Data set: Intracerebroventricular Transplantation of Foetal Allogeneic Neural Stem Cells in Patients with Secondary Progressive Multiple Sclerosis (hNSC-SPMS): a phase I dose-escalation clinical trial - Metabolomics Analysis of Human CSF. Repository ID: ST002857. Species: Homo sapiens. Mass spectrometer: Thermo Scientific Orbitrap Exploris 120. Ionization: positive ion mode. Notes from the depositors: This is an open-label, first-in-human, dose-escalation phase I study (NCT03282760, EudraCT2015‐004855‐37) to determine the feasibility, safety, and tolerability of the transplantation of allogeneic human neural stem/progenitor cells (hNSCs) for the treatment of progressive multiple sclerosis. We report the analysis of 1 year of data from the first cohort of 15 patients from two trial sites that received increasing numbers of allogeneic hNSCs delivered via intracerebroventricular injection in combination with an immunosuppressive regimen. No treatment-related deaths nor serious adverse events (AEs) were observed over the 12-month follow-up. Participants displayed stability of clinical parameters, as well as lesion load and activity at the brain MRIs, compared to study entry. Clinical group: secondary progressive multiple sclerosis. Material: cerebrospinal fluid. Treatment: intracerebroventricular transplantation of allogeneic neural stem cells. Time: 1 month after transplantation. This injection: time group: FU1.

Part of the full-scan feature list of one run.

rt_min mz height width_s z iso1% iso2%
3.80 354.9321 2.1e5 5 - - -
3.81 246.8622 8.4e5 1 - - -
3.81 107.0200 8.3e5 8 - - -
3.81 291.8847 8.1e5 2 - - -
3.81 505.7292 8.1e5 2 2 54 -
3.81 101.5089 7.9e5 2 - - -
3.81 226.0122 7.9e5 2 - - -
3.81 105.5201 7.8e5 10 - - -
3.81 304.9025 7.6e5 1 - - -
3.81 234.1320 7.4e5 8 - - -
3.81 203.0218 7.3e5 2 - - -
3.81 188.0002 7.2e5 1 - - -
3.81 142.9912 7.1e5 2 - - -
3.81 784.5860 7.1e5 4 1 50 -
3.81 118.0294 6.9e5 1 - - -
3.81 130.0350 6.6e5 2 - - -
3.81 411.7588 6.5e5 2 2 59 -
3.81 157.9738 6.4e5 4 - - -
3.81 303.9042 6.4e5 1 - - -
3.81 183.9822 6.3e5 2 - - -
3.81 117.5302 6.2e5 4 - - -
3.81 302.9163 5.7e5 2 - - -
3.81 406.7581 5.6e5 4 - - -
3.81 434.8073 5.6e5 3 - - -
3.81 119.5230 5.6e5 6 - - -
3.81 185.9970 5.5e5 2 - - -
3.81 200.9957 5.5e5 8 - - -
3.81 432.2657 5.4e5 2 - - -
3.81 143.9810 5.0e5 1 - - -
3.81 155.9874 4.9e5 5 - - -
3.81 169.9773 4.8e5 2 - - -
3.81 307.8998 4.8e5 1 - - -
3.81 123.0405 4.7e5 1 - - -
3.81 419.7660 4.6e5 3 - - -
3.81 94.5457 4.5e5 2 - - -
3.81 101.0117 4.5e5 3 - - -
3.81 413.2671 4.5e5 2 - - -
3.81 95.0440 4.5e5 2 - - -
3.81 332.9111 4.4e5 2 - - -
3.81 125.5356 4.1e5 4 - - -
3.81 412.7668 4.0e5 2 - - -
3.81 201.9910 3.9e5 3 - - -
3.81 100.9320 3.8e5 1 - - -
3.81 204.0203 3.7e5 2 - - -
3.81 157.9885 3.5e5 4 - - -
3.81 290.8872 3.4e5 1 - - -
3.81 122.9640 3.3e5 4 - - -
3.81 208.0153 3.2e5 2 - - -
3.81 112.5167 3.2e5 2 - - -
3.81 211.0106 3.0e5 3 - - -
3.81 768.5907 3.0e5 5 - - -
3.81 312.9432 2.9e5 1 - - -
3.81 96.9609 2.8e5 6 - - -
3.81 113.5280 2.5e5 2 - - -
3.81 731.6072 2.3e5 4 - - -
3.81 224.9918 2.1e5 2 - - -
3.81 131.0333 2.0e5 6 - - -
3.81 271.9165 8.7e5 1 - - -
3.81 137.9875 8.6e5 6 - - -
3.81 167.9864 7.7e5 2 - - -
3.81 196.0168 7.6e5 6 - - -
3.81 424.7664 7.4e5 1 2 48 -
3.81 158.9861 7.0e5 8 - - -
3.81 91.0060 6.9e5 1 - - -
3.81 420.2661 6.7e5 2 - - -
3.81 444.7638 6.4e5 3 2 82 -
3.81 248.1476 5.7e5 6 - - -
3.81 406.7484 5.1e5 3 2 50 -
3.81 178.9907 5.1e5 7 - - -
3.81 133.0330 4.9e5 2 - - -
3.81 129.5357 4.8e5 4 - - -
3.81 492.7210 4.8e5 1 - - -
3.81 399.7695 4.6e5 2 - - -
3.81 228.0077 4.6e5 1 - - -
3.81 145.9544 4.6e5 2 - - -
3.81 425.7743 4.5e5 2 - - -
3.81 133.5300 4.4e5 2 - - -
3.81 431.7660 4.4e5 1 - - -
3.81 406.2742 4.3e5 4 - - -
3.81 333.0475 3.8e5 7 - - -
3.81 161.9952 3.6e5 2 - - -
3.81 92.5036 3.6e5 4 - - -
3.81 432.2902 3.5e5 1 - - -
3.81 213.9462 3.5e5 3 - - -
3.81 860.5103 3.4e5 2 - - -
3.81 631.1927 3.3e5 1 - - -
3.81 114.5585 3.2e5 2 - - -
3.81 143.9969 2.9e5 2 - - -
3.81 794.6066 2.9e5 4 - - -
3.81 480.2234 2.9e5 2 - - -
3.81 77.5003 2.9e5 2 - - -
3.81 78.4999 2.8e5 2 - - -
3.81 222.0325 2.8e5 2 - - -
3.81 506.3609 2.7e5 3 - - -
3.81 399.7585 2.4e5 4 - - -
3.81 206.0179 2.3e5 3 - - -
3.81 484.2681 2.2e5 3 - - -
3.81 128.9509 2.2e5 5 - - -
3.81 119.5161 2.1e5 5 - - -
3.81 101.0103 1.9e5 1 - - -
3.81 517.7288 1.7e5 2 - - -
3.82 338.9064 8.2e5 2 1 31 83
3.82 296.0380 6.9e5 11 - - -
3.82 299.8789 5.6e5 2 - - -
3.82 313.8937 5.2e5 2 - - -
3.82 108.5177 3.7e5 4 - - -
3.82 427.2980 3.6e5 2 - - -
3.82 123.9549 3.1e5 3 - - -
3.82 412.7777 3.0e5 2 2 66 -
3.82 315.8907 3.0e5 3 - - -
3.82 119.5139 2.9e5 5 - - -
3.82 113.5185 2.9e5 3 - - -
3.82 70.0126 2.8e5 2 - - -
3.82 91.0276 2.6e5 2 - - -
3.82 397.3328 2.1e5 4 - - -
3.82 69.4951 1.9e5 6 - - -
3.82 702.2142 1.9e5 8 - - -
3.82 813.5576 1.4e5 2 - - -
3.82 114.5189 7.5e5 2 - - -
3.82 413.7799 6.9e5 3 - - -
3.82 130.9583 5.8e5 2 - - -
3.82 104.0083 5.4e5 2 - - -
3.82 555.1766 5.2e5 9 - - -
3.82 478.3299 4.7e5 2 - - -
3.82 175.4917 4.6e5 2 - - -
3.82 72.9906 4.1e5 1 - - -
3.82 407.0665 3.5e5 2 - - -
3.82 107.5175 3.2e5 3 - - -
3.82 132.9552 3.1e5 2 - - -
3.82 484.7183 3.1e5 1 - - -
3.82 69.9937 3.0e5 2 - - -
3.82 422.2732 2.9e5 2 - - -
3.82 317.8896 2.7e5 2 - - -
3.82 95.0042 2.7e5 1 - - -
3.82 421.2916 2.4e5 2 - - -
3.82 148.9688 2.1e5 2 - - -
3.82 384.3251 2.0e5 2 - - -
3.82 150.9958 2.0e5 11 - - -
3.82 415.2613 1.6e5 4 - - -
3.83 131.0350 8.2e5 3 - - -
3.83 115.5162 7.5e5 2 - - -
3.83 297.8798 7.4e5 2 - - -
3.83 167.9634 7.0e5 2 - - -
3.83 213.0113 4.8e5 2 - - -
3.83 184.4854 4.2e5 3 - - -
3.83 95.0030 4.1e5 1 - - -
3.83 78.9990 4.1e5 2 - - -
3.83 103.0110 4.0e5 2 - - -
3.83 357.3016 3.5e5 4 - - -
3.83 115.5174 3.2e5 4 - - -
3.83 96.5149 2.7e5 3 - - -
3.83 68.4950 2.4e5 3 - - -
3.83 398.7505 2.4e5 2 - - -
3.83 104.0094 2.1e5 2 - - -
3.83 131.0218 2.1e5 4 - - -
3.83 105.0089 1.9e5 2 - - -
3.83 119.5281 5.9e5 3 - - -
3.83 121.9580 4.5e5 4 - - -
3.83 108.0231 3.5e5 9 - - -
3.83 249.5929 2.3e5 4 - - -
3.83 164.9814 2.1e5 2 - - -
3.83 772.5855 2.0e5 5 - - -
3.83 130.9781 1.8e5 3 - - -
3.83 156.9942 1.6e5 4 - - -
3.83 406.7757 1.5e5 2 - - -
3.83 149.9880 5.9e5 5 - - -
3.83 117.9597 4.6e5 8 - - -
3.83 105.0164 3.0e5 3 - - -
3.83 217.0070 2.0e5 1 - - -
3.83 811.6698 1.8e5 2 - - -
3.83 707.1694 1.8e5 3 - - -
3.83 196.9936 1.5e5 3 - - -
3.84 77.0011 3.5e5 3 - - -
3.84 162.9844 3.0e5 3 - - -
3.84 296.5382 2.6e5 10 - - -
3.84 251.9346 2.6e5 5 - - -
3.84 119.5174 2.1e5 3 - - -
3.84 758.5702 1.7e5 5 - - -
3.84 153.9983 1.7e5 2 - - -
3.84 267.1955 1.5e5 4 - - -
3.84 813.6846 1.4e5 2 - - -
3.84 279.5419 1.2e5 3 - - -
3.84 137.0375 2.5e5 4 - - -
3.84 177.9811 2.3e5 2 - - -
3.84 72.9372 2.3e5 4 - - -
3.84 261.8896 1.4e5 3 - - -
3.85 433.7719 3.3e5 2 - - -
3.85 141.9950 2.9e5 7 - - -
3.85 127.9794 2.3e5 10 - - -
3.85 288.8926 2.2e5 3 - - -
3.85 668.1774 1.9e5 3 - - -
3.85 172.0055 6.8e5 13 - - -
3.85 197.0007 2.6e5 6 - - -
3.85 282.2792 1.6e5 3 - - -
3.85 340.2846 1.2e5 2 - - -
3.86 249.9390 3.2e5 8 - - -
3.86 110.5416 1.7e5 2 - - -
3.86 466.1277 1.4e5 3 - - -
3.86 259.8942 1.3e5 2 - - -
3.86 114.9672 6.7e5 13 - - -
3.86 131.0351 5.6e5 2 - - -
3.86 300.0551 3.4e5 6 - - -
3.86 119.5280 3.0e5 7 - - -
3.86 594.1588 2.9e5 9 - - -
3.86 407.8200 2.8e5 10 - - -
3.86 111.5302 2.3e5 4 - - -
3.86 261.4654 1.6e5 2 - - -
3.86 480.1572 1.6e5 3 - - -
3.87 84.0809 2.2e5 3 - - -
3.87 173.0301 4.8e5 12 - - -
3.87 119.0294 4.7e5 2 - - -
3.87 259.0286 4.0e5 11 - - -
3.87 98.0161 3.1e5 2 - - -
3.87 125.5296 2.7e5 9 - - -
3.87 224.9885 2.1e5 10 - - -
3.87 456.1682 2.1e5 14 - - -
3.87 429.0889 1.8e5 3 - - -
3.87 303.9042 1.6e5 3 - - -
3.87 114.0663 1.6e5 2 - - -
3.87 279.9003 1.5e5 1 - - -
3.88 111.0233 5.7e5 6 - - -
3.88 150.0142 3.8e5 10 - - -
3.88 78.5004 1.5e5 2 - - -
3.88 272.2302 1.4e5 4 - - -
3.88 593.1581 5.8e5 26 - - -
3.88 203.0810 2.8e5 14 - - -
3.88 369.3517 1.4e5 3 - - -
3.89 520.1392 6.0e5 19 - - -
3.89 318.8867 4.1e5 4 - - -
3.89 254.6452 2.0e5 5 - - -
3.89 287.9801 1.9e5 11 - - -
3.89 767.0912 1.6e5 4 - - -
3.89 98.0162 4.0e5 3 - - -
3.89 193.9891 2.2e5 9 - - -
3.89 297.0367 1.8e5 7 - - -
3.90 108.0151 3.1e5 3 - - -
3.90 131.9299 2.0e5 3 - - -
3.90 102.0551 1.3e5 3 - - -
3.90 320.8836 1.2e5 2 - - -
3.90 174.9534 4.7e5 3 - - -
3.90 595.1560 1.9e5 14 - - -
3.90 213.9829 1.8e5 2 - - -
3.90 277.8602 1.5e5 2 - - -
3.91 115.9642 8.5e5 2 - - -
3.91 835.9816 4.0e5 5 - - -
3.91 835.8573 3.6e5 4 - - -
3.91 836.1711 1.8e5 2 - - -
3.91 785.9216 1.7e5 2 - - -
3.91 119.5163 1.2e5 2 - - -
3.92 955.4779 2.8e5 3 - - -
3.92 160.0055 1.6e5 5 - - -
3.92 955.2635 3.4e5 4 - - -
3.92 891.4459 2.5e5 6 3 124 -
3.92 556.1732 2.5e5 7 - - -
3.92 890.3786 2.2e5 2 3 81 -
3.92 635.1490 1.6e5 3 - - -
3.92 119.5172 1.2e5 3 - - -
3.92 521.1360 3.7e5 14 - - -
3.92 890.7821 2.6e5 2 - - -
3.92 78.9991 1.8e5 4 - - -
3.92 285.2425 1.3e5 2 - - -
3.93 955.1208 2.5e5 3 - - -
3.93 181.9959 1.7e5 4 - - -
3.93 891.3797 4.1e5 3 - - -
3.93 72.9372 1.8e5 7 - - -
3.93 96.9609 1.7e5 2 - - -
3.93 199.0294 1.5e5 2 - - -
3.93 259.8941 1.4e5 6 - - -
3.94 115.9642 7.2e5 2 - - -
3.94 836.0434 2.8e5 4 - - -
3.94 835.9186 2.3e5 7 - - -
3.94 282.9105 1.7e5 4 - - -
3.94 794.2216 1.7e5 3 - - -
3.94 125.9642 1.3e5 11 - - -
3.94 98.0162 3.5e5 3 - - -
3.94 891.5130 3.0e5 5 - - -
3.94 955.0482 2.6e5 5 - - -
3.94 702.2142 1.7e5 14 - - -
3.94 96.5149 1.5e5 2 - - -
3.95 99.0099 4.3e5 5 - - -
3.95 786.6294 3.9e5 1 - - -
3.95 955.1913 2.6e5 6 - - -
3.95 101.0118 1.6e5 5 - - -
3.95 147.9837 1.3e5 9 - - -
3.95 140.0683 1.1e5 8 - - -
3.95 890.5802 1.6e5 2 - - -
3.96 247.9433 2.0e5 13 - - -
3.96 954.1927 1.9e5 2 - - -
3.96 102.5357 1.9e5 3 - - -
3.96 891.8467 1.3e5 2 - - -
3.96 151.0352 1.3e5 8 - - -
3.96 78.5002 1.2e5 8 - - -
3.96 115.9642 7.9e5 1 - - -
3.96 119.0294 3.2e5 2 - - -
3.96 147.9705 1.6e5 2 - - -
3.96 119.5139 1.5e5 4 - - -
3.96 329.9188 1.4e5 4 - - -
3.96 108.5177 1.4e5 3 - - -
3.96 123.0405 1.2e5 6 - - -
3.96 354.9321 1.0e5 8 - - -
3.97 954.9066 1.8e5 1 - - -
3.97 487.1098 1.5e5 5 - - -
3.97 133.9747 1.4e5 6 - - -
3.97 169.0059 1.3e5 5 - - -
3.97 336.9097 9.8e4 7 - - -
3.97 114.9608 8.7e4 2 - - -
3.97 175.4918 1.1e5 5 - - -
3.97 156.9906 7.2e5 3 - - -
3.97 197.0007 1.2e5 9 - - -
3.97 536.1661 1.2e5 14 - - -
3.98 115.9642 7.7e5 17 - - -
3.98 279.2320 1.5e5 4 - - -
3.98 295.2268 1.3e5 6 - - -
3.98 234.6337 1.0e5 8 - - -
3.98 129.5357 9.8e4 4 - - -
3.98 132.9749 9.1e4 12 - - -
3.98 300.9207 1.2e5 8 - - -
3.98 95.0440 1.1e5 7 - - -
3.98 786.0426 1.0e5 2 - - -
3.99 891.5787 2.7e5 7 - - -
3.99 96.9609 1.6e5 3 - - -
3.99 119.5174 1.5e5 1 - - -
3.99 522.1366 1.4e5 9 - - -
3.99 77.0011 1.4e5 8 - - -
3.99 112.5195 4.0e5 2 - - -
3.99 93.0042 1.7e5 17 - - -
3.99 331.9152 1.2e5 9 - - -
3.99 110.5416 1.2e5 3 - - -
3.99 120.5258 9.3e4 2 - - -
3.99 535.1706 8.1e4 4 - - -
3.99 741.1959 7.6e4 13 - - -
4.00 102.0095 1.3e5 11 - - -
4.00 181.9956 1.2e5 2 - - -
4.00 373.1049 1.1e5 2 - - -
4.00 160.9708 9.0e4 3 - - -
4.00 104.0086 7.5e4 3 - - -
4.00 415.0372 6.7e4 1 - - -
4.01 119.0294 3.3e5 2 - - -
4.01 97.9690 1.5e5 8 - - -
4.01 288.8926 1.2e5 2 - - -
4.01 635.1484 9.3e4 5 - - -
4.01 165.9941 8.7e4 10 - - -
4.01 84.0809 8.3e4 3 - - -
4.01 745.1547 8.0e4 2 - - -
4.01 131.0351 2.1e5 4 - - -
4.01 181.9960 1.4e5 2 - - -
4.01 78.9990 1.1e5 8 - - -
4.01 111.5302 1.1e5 5 - - -
4.01 166.9907 9.0e4 6 - - -
4.01 123.9549 8.2e4 4 - - -
4.01 140.0412 6.7e4 3 - - -
4.01 955.3344 1.7e5 2 - - -
4.01 191.0012 8.5e4 13 - - -
4.01 142.9912 8.2e4 2 - - -
4.01 132.9777 7.6e4 13 - - -
4.01 130.9790 7.1e4 7 - - -
4.02 113.5176 2.0e5 8 - - -
4.02 160.9715 9.7e4 3 - - -
4.02 119.5139 9.6e4 8 - - -
4.02 185.9889 8.7e4 2 - - -
4.02 311.2216 7.1e4 3 - - -
4.02 119.0294 3.1e5 3 - - -
4.02 98.0158 2.4e5 2 - - -
4.02 631.1931 9.6e4 9 - - -
4.02 610.1848 8.8e4 3 - - -
4.03 112.5197 3.6e5 3 - - -
4.03 299.0795 1.2e5 2 - - -
4.03 213.9462 1.1e5 3 - - -
4.03 538.1500 1.0e5 14 - - -
4.03 168.9987 8.4e4 8 - - -
4.03 111.5220 8.4e5 3 - - -
4.03 161.9695 1.1e5 7 - - -
4.03 221.0346 8.6e4 12 - - -
4.03 103.0086 7.5e4 4 - - -
4.03 143.9968 7.2e4 4 - - -
4.03 385.3465 6.6e4 3 - - -
4.04 118.0864 8.6e5 18 - - -
4.04 83.5359 1.2e5 4 - - -
4.04 89.0028 8.7e4 2 - - -
4.04 110.5122 7.9e4 3 - - -
4.04 188.9785 6.7e4 3 - - -
4.04 114.5168 1.2e5 3 - - -
4.04 356.0695 6.7e4 3 - - -
4.04 114.9609 6.6e4 5 - - -
4.05 145.0353 3.6e5 18 - - -
4.05 83.0378 1.1e5 5 - - -
4.05 91.0276 1.1e5 5 - - -
4.05 271.9166 9.8e4 3 - - -
4.05 160.9836 7.8e4 3 - - -
4.05 113.5280 8.3e4 5 - - -
4.05 94.5468 7.7e4 7 - - -
4.05 281.0514 7.2e4 2 - - -
4.05 142.9912 6.8e4 5 - - -
4.05 537.1661 6.1e4 8 - - -
4.05 275.9600 5.4e4 2 - - -
4.06 155.9873 1.1e5 2 - - -
4.06 119.5173 1.1e5 4 - - -
4.06 110.5416 9.1e4 8 - - -
4.06 69.4950 6.5e4 2 - - -
4.06 355.2844 6.5e4 4 - - -
